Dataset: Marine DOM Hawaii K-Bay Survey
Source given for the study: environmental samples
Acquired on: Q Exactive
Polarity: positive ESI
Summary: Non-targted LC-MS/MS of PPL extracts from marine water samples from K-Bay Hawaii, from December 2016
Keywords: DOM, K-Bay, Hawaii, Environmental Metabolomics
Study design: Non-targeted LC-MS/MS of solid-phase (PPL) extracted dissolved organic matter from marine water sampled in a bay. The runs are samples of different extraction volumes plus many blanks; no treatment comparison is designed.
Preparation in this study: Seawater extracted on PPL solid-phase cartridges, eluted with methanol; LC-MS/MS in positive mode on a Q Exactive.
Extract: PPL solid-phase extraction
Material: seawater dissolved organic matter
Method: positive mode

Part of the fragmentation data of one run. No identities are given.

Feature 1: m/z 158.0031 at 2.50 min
mz <- c(78.9972, 97.0076, 106.9920, 125.0025, 128.9507, 135.9453, 146.9613, 148.0185, 153.9559)
intensity <- c(9, 40, 46, 100, 8, 3, 5, 2, 3)

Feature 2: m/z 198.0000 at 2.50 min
mz <- c(78.9972, 97.0077, 100.0757, 106.9920, 125.0025, 156.9747, 158.0030, 174.9850, 175.9847, 176.0134, 179.9905, 198.0009)
intensity <- c(4, 14, 3, 48, 100, 6, 55, 81, 6, 32, 3, 26)

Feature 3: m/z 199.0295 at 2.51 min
mz <- c(78.9972, 88.9685, 97.0077, 100.0757, 106.9920, 107.9505, 114.9717, 125.0025, 125.9609, 128.9507, 135.9454, 146.9613, 148.0185, 153.9560, 158.0030, 158.9608, 159.0065, 174.9849, 175.9849, 176.0134, 176.9815, 177.0146, 181.9862, 194.9911)
intensity <- c(5, 7, 16, 2, 49, 4, 4, 100, 5, 37, 13, 27, 2, 9, 48, 13, 3, 4, 4, 30, 41, 2, 3, 8)

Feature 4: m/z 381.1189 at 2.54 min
mz <- c(110.0603, 161.0962, 163.0756, 171.0806, 173.0960, 187.0754, 201.0910, 211.1117, 227.1073, 273.1131, 290.1042, 317.1075, 318.0998, 318.1355, 319.1279, 335.1183, 336.1125, 337.1373, 345.1012, 346.0938, 346.1314, 347.1148, 363.1143, 363.1538, 364.1003, 364.1448, 365.1316, 381.1142)
intensity <- c(18, 17, 16, 19, 15, 17, 33, 15, 31, 15, 16, 41, 32, 20, 19, 35, 35, 36, 32, 14, 41, 42, 68, 33, 56, 67, 49, 100)

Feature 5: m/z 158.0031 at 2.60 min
mz <- c(78.9972, 97.0076, 106.9920, 125.0025, 128.9506, 135.9453, 146.9613, 148.0185, 153.9559)
intensity <- c(10, 41, 45, 100, 7, 4, 5, 2, 3)

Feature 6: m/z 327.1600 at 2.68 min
mz <- c(89.0598, 133.0861, 135.0806, 173.0961, 175.0757, 177.1121, 201.0905, 203.0704, 203.1061, 217.0858, 219.1000, 220.0968, 236.1288, 246.1122, 264.0873, 264.1232, 266.1024, 275.0899, 282.1325, 283.1260, 283.1750, 291.0876, 292.0830, 292.1186, 309.1013, 309.1430, 310.0923, 310.1282)
intensity <- c(100, 71, 22, 22, 21, 31, 23, 12, 18, 22, 15, 21, 25, 20, 21, 26, 32, 13, 13, 25, 99, 24, 24, 41, 23, 19, 41, 83)

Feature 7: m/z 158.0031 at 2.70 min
mz <- c(78.9972, 97.0077, 106.9920, 125.0025, 128.9507, 135.9454, 146.9613, 148.0184, 153.9559)
intensity <- c(10, 41, 47, 100, 7, 4, 5, 2, 3)

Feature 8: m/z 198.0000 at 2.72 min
mz <- c(78.9972, 97.0077, 100.0760, 106.9920, 125.0026, 148.0184, 156.9749, 158.0030, 174.9850, 175.9847, 176.0134, 179.9899, 198.0009)
intensity <- c(5, 15, 3, 48, 100, 2, 4, 53, 68, 4, 30, 3, 21)

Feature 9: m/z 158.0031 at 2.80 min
mz <- c(78.9972, 97.0077, 106.9920, 125.0025, 128.9507, 135.9453, 146.9613, 153.9559)
intensity <- c(10, 41, 46, 100, 7, 4, 5, 3)

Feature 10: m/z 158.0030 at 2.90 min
mz <- c(78.9973, 97.0077, 106.9920, 125.0026, 128.9507, 135.9454, 146.9614, 148.0185, 153.9560)
intensity <- c(9, 40, 47, 100, 8, 4, 5, 2, 3)

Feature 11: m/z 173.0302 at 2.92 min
mz <- c(97.0077, 99.0033, 104.0087, 122.0193, 123.0226, 132.0036, 146.0602, 150.0144, 151.0179, 173.0303)
intensity <- c(2, 11, 2, 63, 2, 21, 9, 100, 5, 2)

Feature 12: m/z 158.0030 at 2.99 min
mz <- c(78.9972, 97.0076, 106.9920, 125.0025, 128.9507, 135.9453, 146.9613, 148.0185, 153.9559)
intensity <- c(11, 40, 45, 100, 7, 3, 5, 2, 2)

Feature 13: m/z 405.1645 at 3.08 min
mz <- c(99.0441, 100.0759, 125.0596, 126.0661, 153.0553, 154.0610, 163.0756, 166.0612, 171.0807, 175.0751, 197.0790, 211.1111, 233.0812, 238.0830, 279.0861, 286.1025, 287.1053, 289.1088, 313.1105, 325.0920, 353.0843, 353.1240, 360.1515, 374.1350, 387.1100, 388.1042, 388.1480, 405.1622)
intensity <- c(4, 4, 4, 12, 5, 13, 4, 5, 4, 5, 5, 4, 4, 6, 5, 71, 12, 6, 4, 4, 6, 4, 6, 4, 5, 5, 15, 100)

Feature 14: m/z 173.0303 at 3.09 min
mz <- c(97.0077, 99.0033, 104.0087, 122.0193, 132.0036, 150.0143, 151.0180)
intensity <- c(3, 11, 2, 61, 23, 100, 5)

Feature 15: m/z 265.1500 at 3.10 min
mz <- c(107.0494, 109.0652, 124.0755, 145.1017, 147.1175, 159.0803, 162.0913, 178.0862, 189.0499, 192.1018, 202.0854, 202.1228, 204.1028, 206.1170, 214.9722, 219.1503, 220.0964, 220.1332, 220.1521, 221.1290, 229.1344, 230.1178, 247.0718, 247.1083, 247.1442, 248.0914, 248.1263, 248.1476)
intensity <- c(4, 4, 5, 4, 3, 4, 4, 4, 4, 4, 4, 4, 4, 5, 4, 27, 16, 7, 5, 4, 4, 14, 4, 14, 100, 17, 43, 14)

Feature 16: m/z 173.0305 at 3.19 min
mz <- c(97.0078, 99.0033, 104.0086, 122.0193, 132.0036, 150.0142, 151.0182, 173.0305)
intensity <- c(2, 10, 2, 61, 20, 100, 5, 2)

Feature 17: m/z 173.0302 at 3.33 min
mz <- c(97.0078, 99.0033, 104.0085, 122.0193, 132.0036, 150.0143, 151.0179)
intensity <- c(2, 11, 2, 61, 20, 100, 5)

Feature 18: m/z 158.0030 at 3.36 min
mz <- c(78.9972, 97.0076, 106.9919, 125.0025, 128.9506, 135.9453, 146.9613, 148.0185, 153.9559)
intensity <- c(9, 41, 45, 100, 7, 3, 5, 2, 2)

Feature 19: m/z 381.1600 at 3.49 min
mz <- c(157.1016, 183.1170, 185.0965, 215.1076, 227.1070, 229.1221, 273.1129, 299.0925, 299.1292, 301.1068, 301.1428, 317.1034, 317.1401, 318.1000, 318.1374, 319.1202, 335.1162, 336.1447, 337.1373, 345.0999, 345.1362, 346.1307, 347.1140, 363.1086, 363.1501, 364.1415, 365.1268, 381.1568)
intensity <- c(28, 21, 22, 23, 20, 31, 20, 19, 27, 20, 24, 22, 28, 21, 27, 21, 28, 21, 21, 20, 24, 34, 20, 29, 42, 58, 28, 100)

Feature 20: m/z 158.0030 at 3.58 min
mz <- c(78.9972, 97.0076, 106.9920, 125.0025, 128.9507, 135.9453, 146.9613, 148.0185, 153.9559)
intensity <- c(9, 40, 45, 100, 7, 3, 5, 3, 3)

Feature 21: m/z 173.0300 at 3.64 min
mz <- c(97.0077, 99.0033, 104.0085, 122.0193, 132.0036, 150.0143, 151.0178, 173.0304)
intensity <- c(2, 11, 2, 61, 21, 100, 4, 2)

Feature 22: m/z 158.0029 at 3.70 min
mz <- c(78.9972, 97.0076, 106.9920, 125.0025, 128.9507, 135.9453, 146.9613, 148.0186, 153.9559)
intensity <- c(10, 41, 45, 100, 7, 3, 5, 2, 3)

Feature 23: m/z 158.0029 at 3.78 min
mz <- c(78.9972, 97.0076, 106.9919, 125.0025, 128.9507, 135.9453, 146.9613, 148.0184, 153.9559)
intensity <- c(11, 41, 45, 100, 7, 3, 5, 2, 3)

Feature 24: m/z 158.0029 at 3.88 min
mz <- c(78.9972, 97.0076, 106.9920, 125.0025, 128.9507, 135.9453, 146.9613, 148.0185, 153.9559)
intensity <- c(9, 40, 44, 100, 7, 3, 5, 3, 3)

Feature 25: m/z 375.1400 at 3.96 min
mz <- c(83.0492, 93.0699, 95.0492, 107.0854, 109.0650, 119.0853, 121.0647, 123.0806, 135.0806, 147.0803, 153.0547, 159.0806, 163.0752, 177.0906, 193.0866, 203.1053, 231.1011, 235.0972, 277.1061, 295.0832, 295.1170, 313.1270, 323.1119, 329.1394, 341.1230, 357.1343, 358.1294, 375.1455)
intensity <- c(6, 7, 12, 12, 14, 7, 7, 14, 8, 7, 6, 6, 7, 8, 7, 8, 6, 6, 7, 6, 21, 14, 15, 8, 20, 20, 16, 100)

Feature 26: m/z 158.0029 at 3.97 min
mz <- c(78.9972, 97.0076, 106.9920, 125.0025, 128.9507, 135.9453, 146.9613, 148.0185, 153.9559)
intensity <- c(10, 41, 45, 100, 7, 4, 5, 2, 3)

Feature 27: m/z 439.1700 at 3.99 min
mz <- c(95.0493, 109.0650, 147.0802, 241.1229, 267.1363, 269.1162, 273.1124, 287.1285, 297.1111, 313.1058, 313.1438, 315.1220, 329.1388, 341.1019, 341.1391, 359.1124, 359.1501, 377.1616, 386.1260, 387.1048, 387.1427, 403.1388, 404.1382, 405.1086, 405.1633, 421.1500, 422.1463, 423.1255)
intensity <- c(48, 51, 48, 57, 47, 52, 57, 51, 49, 58, 47, 45, 57, 47, 47, 56, 69, 63, 49, 52, 62, 53, 63, 95, 100, 79, 80, 52)

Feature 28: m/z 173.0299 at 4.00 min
mz <- c(97.0075, 99.0033, 122.0193, 132.0036, 150.0143, 151.0179)
intensity <- c(2, 10, 62, 21, 100, 4)

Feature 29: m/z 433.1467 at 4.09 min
mz <- c(83.0490, 95.0858, 111.0441, 113.0599, 123.0806, 135.0807, 153.0549, 175.0752, 177.0912, 187.1122, 189.0913, 193.0840, 199.1120, 213.1256, 217.0852, 285.1126, 335.1144, 341.1375, 353.1222, 371.1376, 381.1141, 381.1572, 389.1686, 393.1557, 398.1685, 415.1414, 416.1351, 433.1451)
intensity <- c(6, 6, 6, 6, 7, 7, 6, 7, 5, 7, 6, 6, 6, 6, 7, 6, 8, 6, 7, 8, 7, 8, 7, 8, 6, 8, 7, 100)

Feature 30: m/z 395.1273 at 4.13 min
mz <- c(199.1110, 211.1115, 215.1071, 229.1224, 241.1227, 257.1178, 269.1167, 271.0973, 271.1330, 285.1121, 287.1280, 313.1060, 313.1434, 315.1237, 331.1221, 331.1544, 332.1165, 333.1339, 349.1298, 350.1619, 359.1501, 360.1501, 361.1288, 377.1252, 377.1622, 378.1595, 379.1365, 395.1315)
intensity <- c(34, 26, 26, 28, 26, 26, 27, 26, 26, 26, 32, 25, 32, 32, 34, 29, 28, 37, 40, 26, 30, 26, 57, 41, 30, 48, 43, 100)

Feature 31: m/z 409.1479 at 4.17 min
mz <- c(95.0492, 109.0648, 157.1012, 189.0909, 199.1118, 213.0909, 215.1076, 229.1227, 239.1068, 241.1227, 257.1167, 283.1337, 299.1282, 303.1237, 327.1228, 329.1400, 345.1334, 346.1331, 347.1496, 363.1450, 373.1276, 374.1261, 375.1460, 391.1380, 392.1316, 392.1773, 393.1593, 409.1436)
intensity <- c(18, 19, 17, 17, 17, 19, 18, 21, 20, 22, 22, 26, 32, 17, 23, 29, 29, 21, 28, 19, 34, 24, 37, 51, 38, 19, 36, 100)

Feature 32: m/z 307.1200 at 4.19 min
mz <- c(109.0649, 109.1009, 119.0857, 122.0600, 124.0756, 145.1013, 157.1012, 159.0802, 159.1168, 161.0964, 173.0959, 201.0910, 203.1056, 215.1071, 229.1226, 243.1020, 243.1376, 246.1128, 261.1163, 262.1077, 263.1378, 275.1378, 276.1203, 289.1106, 289.1496, 290.1023, 290.1393, 307.1183)
intensity <- c(15, 15, 19, 17, 15, 15, 16, 19, 15, 16, 21, 16, 14, 22, 14, 19, 18, 17, 17, 19, 22, 16, 11, 25, 21, 16, 28, 100)

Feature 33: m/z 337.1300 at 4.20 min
mz <- c(95.0493, 157.1014, 159.1168, 161.0964, 171.1170, 175.1117, 185.0965, 185.1323, 187.1121, 189.0910, 201.1278, 203.1072, 227.1067, 229.1226, 231.1386, 245.1176, 255.1382, 273.1121, 274.1094, 291.1245, 292.1184, 292.1551, 293.1484, 319.1201, 319.1589, 320.1163, 320.1442, 337.1271)
intensity <- c(13, 14, 14, 12, 16, 13, 14, 14, 12, 14, 13, 13, 13, 13, 13, 16, 15, 21, 22, 15, 17, 14, 13, 28, 17, 28, 27, 100)

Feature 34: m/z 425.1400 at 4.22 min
mz <- c(161.0960, 173.0961, 189.0908, 227.1064, 229.1226, 257.1177, 269.1173, 283.1316, 285.1118, 287.1278, 299.1278, 301.1071, 301.1427, 315.1232, 317.1392, 327.1223, 343.1183, 345.1342, 361.1277, 363.1406, 373.1260, 389.1220, 390.1582, 391.1390, 407.1270, 408.1295, 408.1699, 409.1496)
intensity <- c(29, 30, 31, 38, 31, 29, 28, 30, 28, 29, 34, 35, 28, 36, 29, 43, 27, 64, 42, 47, 48, 30, 31, 100, 44, 39, 38, 82)

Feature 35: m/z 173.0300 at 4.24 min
mz <- c(97.0077, 99.0033, 122.0193, 132.0037, 150.0144, 151.0179, 173.0300)
intensity <- c(3, 11, 65, 23, 100, 4, 2)

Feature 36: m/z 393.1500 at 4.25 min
mz <- c(109.0649, 123.0806, 135.0803, 173.0961, 199.1119, 213.1271, 223.1114, 227.1070, 229.1219, 241.1219, 269.1177, 283.1326, 285.1491, 311.1631, 315.1243, 329.1395, 330.1363, 331.1166, 331.1549, 347.1514, 348.1485, 357.1341, 358.1302, 359.1501, 375.1462, 376.1383, 376.1815, 393.1533)
intensity <- c(9, 9, 8, 8, 11, 9, 9, 10, 9, 10, 11, 12, 10, 8, 9, 19, 12, 9, 15, 11, 10, 11, 13, 10, 22, 22, 9, 100)

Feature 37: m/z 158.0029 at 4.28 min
mz <- c(78.9972, 97.0077, 106.9920, 125.0025, 128.9507, 135.9453, 146.9613, 148.0184, 153.9559)
intensity <- c(9, 42, 45, 100, 7, 3, 5, 2, 2)

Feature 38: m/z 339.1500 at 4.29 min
mz <- c(87.0443, 109.0651, 135.0803, 159.1171, 161.0969, 171.1169, 173.0960, 187.1120, 189.0912, 201.0913, 201.1276, 215.1071, 219.1017, 231.1389, 233.1169, 259.1338, 275.1274, 276.1243, 293.1387, 294.1346, 303.1238, 304.1200, 305.1379, 321.0961, 321.1336, 322.1295, 322.1662, 323.1496)
intensity <- c(56, 35, 35, 43, 34, 34, 37, 55, 41, 33, 37, 44, 44, 33, 34, 38, 67, 49, 42, 40, 61, 37, 52, 38, 83, 100, 40, 48)

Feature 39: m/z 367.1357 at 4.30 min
mz <- c(109.0648, 145.1014, 173.0960, 199.1113, 201.0919, 211.1125, 215.1066, 229.1221, 241.1229, 257.1174, 259.1316, 261.1121, 271.1324, 275.1280, 285.1122, 287.1283, 303.1230, 305.1380, 315.1218, 321.1345, 322.1357, 331.1177, 333.1331, 349.1296, 350.1213, 350.1663, 351.1448, 367.1325)
intensity <- c(24, 24, 29, 26, 22, 21, 28, 27, 23, 32, 31, 25, 23, 26, 26, 24, 40, 30, 26, 27, 23, 27, 59, 43, 38, 35, 49, 100)

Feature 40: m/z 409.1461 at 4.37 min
mz <- c(105.0700, 109.0650, 169.1013, 185.0966, 199.1118, 215.1069, 229.1221, 241.1223, 243.1021, 255.1378, 257.1165, 283.1326, 285.1111, 299.1274, 301.1423, 311.1280, 329.1390, 345.1341, 347.1505, 357.1338, 364.1411, 373.1287, 375.1460, 391.1359, 392.1360, 392.1747, 393.1575, 409.1421)
intensity <- c(16, 17, 15, 15, 14, 16, 15, 16, 15, 17, 23, 24, 18, 24, 15, 18, 33, 25, 27, 22, 17, 22, 33, 38, 18, 19, 28, 100)

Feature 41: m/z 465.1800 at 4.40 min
mz <- c(93.0702, 95.0494, 109.0648, 109.1016, 121.0650, 123.0803, 125.0600, 135.0803, 147.0803, 157.1015, 161.0961, 197.1335, 225.1280, 241.1228, 253.1231, 313.1425, 371.1518, 383.1480, 385.1267, 403.1778, 430.1521, 431.1750, 447.1701, 447.3468, 448.1634, 448.3465, 449.1390, 465.1757)
intensity <- c(9, 13, 24, 9, 10, 9, 10, 9, 9, 10, 10, 10, 10, 9, 9, 12, 10, 9, 13, 9, 12, 26, 13, 10, 12, 10, 9, 100)

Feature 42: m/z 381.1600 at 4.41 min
mz <- c(109.0649, 123.0806, 171.1168, 215.1069, 229.0864, 229.1229, 255.1382, 257.1166, 271.1334, 273.1484, 283.1321, 299.1279, 301.1432, 317.1386, 318.1364, 319.1174, 319.1556, 329.1381, 335.1513, 336.1462, 345.1351, 346.1313, 347.1122, 347.1498, 363.1463, 364.1390, 365.1205, 365.1616)
intensity <- c(38, 38, 43, 59, 41, 41, 40, 52, 42, 38, 46, 47, 55, 63, 46, 39, 53, 39, 39, 38, 71, 50, 54, 77, 98, 100, 56, 44)

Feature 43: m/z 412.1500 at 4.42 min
mz <- c(107.0859, 173.0964, 185.0961, 199.1118, 201.0912, 203.1068, 231.1029, 243.1019, 257.1174, 285.1121, 285.1485, 289.1064, 289.1436, 303.1226, 313.1073, 313.1427, 331.1175, 331.1540, 335.1518, 341.1400, 349.1266, 349.1651, 359.1118, 359.1499, 377.1175, 377.1647, 395.1277, 395.1814)
intensity <- c(39, 49, 37, 45, 41, 39, 37, 36, 46, 39, 44, 49, 41, 75, 47, 46, 99, 84, 38, 41, 94, 47, 60, 85, 87, 100, 92, 56)

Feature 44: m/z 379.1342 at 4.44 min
mz <- c(89.0597, 109.0650, 133.0861, 143.0855, 173.0961, 199.1121, 215.1075, 227.1079, 241.1222, 255.1027, 269.1174, 271.1324, 287.1285, 297.1121, 315.1228, 316.1563, 317.1393, 333.1314, 334.1668, 343.1170, 343.1555, 345.1334, 361.1261, 361.1713, 362.1233, 362.1619, 363.1445, 379.1377)
intensity <- c(21, 12, 14, 11, 13, 12, 13, 16, 12, 13, 15, 12, 12, 13, 29, 12, 11, 17, 12, 12, 11, 17, 18, 17, 22, 25, 17, 100)

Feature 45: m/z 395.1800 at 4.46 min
mz <- c(157.1016, 173.0960, 177.0912, 215.1063, 225.1272, 227.1066, 241.1228, 243.1382, 269.1169, 271.1317, 285.1476, 287.1272, 299.1281, 315.1217, 331.1202, 332.1525, 333.1346, 343.1551, 349.1282, 359.1502, 360.1495, 361.1279, 361.1664, 377.1169, 377.1639, 378.1590, 379.1362, 379.1788)
intensity <- c(50, 48, 48, 52, 47, 50, 43, 44, 46, 68, 43, 58, 53, 82, 47, 47, 67, 44, 48, 59, 47, 80, 57, 63, 67, 79, 100, 47)

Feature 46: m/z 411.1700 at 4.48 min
mz <- c(173.0964, 199.1118, 215.1068, 227.1070, 229.1227, 241.1225, 271.1333, 285.1115, 285.1480, 287.1283, 301.1422, 303.1224, 313.1426, 329.1384, 331.1174, 331.1543, 347.1496, 348.1501, 349.1272, 349.1650, 359.1508, 375.1441, 376.1452, 377.1193, 377.1670, 393.1569, 395.1282, 395.1726)
intensity <- c(35, 35, 44, 41, 45, 38, 35, 44, 33, 42, 42, 41, 58, 39, 49, 56, 51, 44, 45, 39, 66, 41, 48, 100, 59, 52, 70, 35)

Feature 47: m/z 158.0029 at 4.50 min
mz <- c(78.9972, 97.0076, 106.9920, 125.0025, 128.9506, 135.9453, 146.9613, 148.0185, 153.9559)
intensity <- c(9, 41, 44, 100, 6, 3, 5, 3, 2)

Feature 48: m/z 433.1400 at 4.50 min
mz <- c(83.0492, 93.0702, 95.0493, 97.0648, 99.0441, 107.0854, 109.0646, 123.0812, 147.0801, 149.0599, 163.0751, 175.0756, 185.0956, 189.0908, 191.0696, 201.0902, 209.1333, 271.1332, 335.1493, 353.1242, 369.1707, 387.1434, 397.1257, 415.1347, 415.1845, 416.1301, 416.1789, 433.1418)
intensity <- c(8, 6, 8, 13, 6, 6, 13, 6, 7, 6, 6, 8, 7, 7, 6, 6, 6, 13, 6, 7, 6, 6, 7, 12, 8, 6, 13, 100)

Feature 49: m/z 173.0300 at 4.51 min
mz <- c(97.0077, 99.0033, 104.0086, 122.0193, 132.0036, 150.0143, 151.0182, 173.0302)
intensity <- c(2, 10, 2, 62, 22, 100, 4, 2)

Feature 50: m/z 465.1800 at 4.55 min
mz <- c(95.0493, 109.0647, 125.0605, 135.0806, 145.1011, 153.0555, 159.1167, 161.0960, 163.0756, 173.0962, 195.1167, 205.0871, 281.1174, 295.1313, 311.1285, 341.1398, 351.1554, 367.1540, 384.1463, 385.1664, 402.1627, 403.1368, 413.1628, 431.1305, 433.1547, 447.1709, 447.3463, 465.1836)
intensity <- c(13, 17, 14, 13, 16, 15, 13, 13, 14, 14, 13, 13, 15, 39, 13, 12, 14, 16, 13, 17, 13, 19, 13, 33, 14, 35, 32, 100)

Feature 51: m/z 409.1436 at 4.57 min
mz <- c(125.0599, 171.1171, 211.1115, 215.1063, 241.1224, 253.1224, 271.0964, 283.1335, 285.1125, 285.1481, 299.1277, 301.1432, 327.1227, 327.1590, 329.1378, 345.1344, 347.1479, 357.1331, 363.1472, 373.1290, 374.1252, 374.1642, 375.1446, 391.1353, 392.1297, 392.1745, 393.1542, 409.1395)
intensity <- c(19, 19, 22, 19, 23, 19, 20, 22, 20, 23, 29, 25, 22, 19, 37, 36, 31, 30, 20, 28, 19, 20, 44, 49, 32, 22, 43, 100)
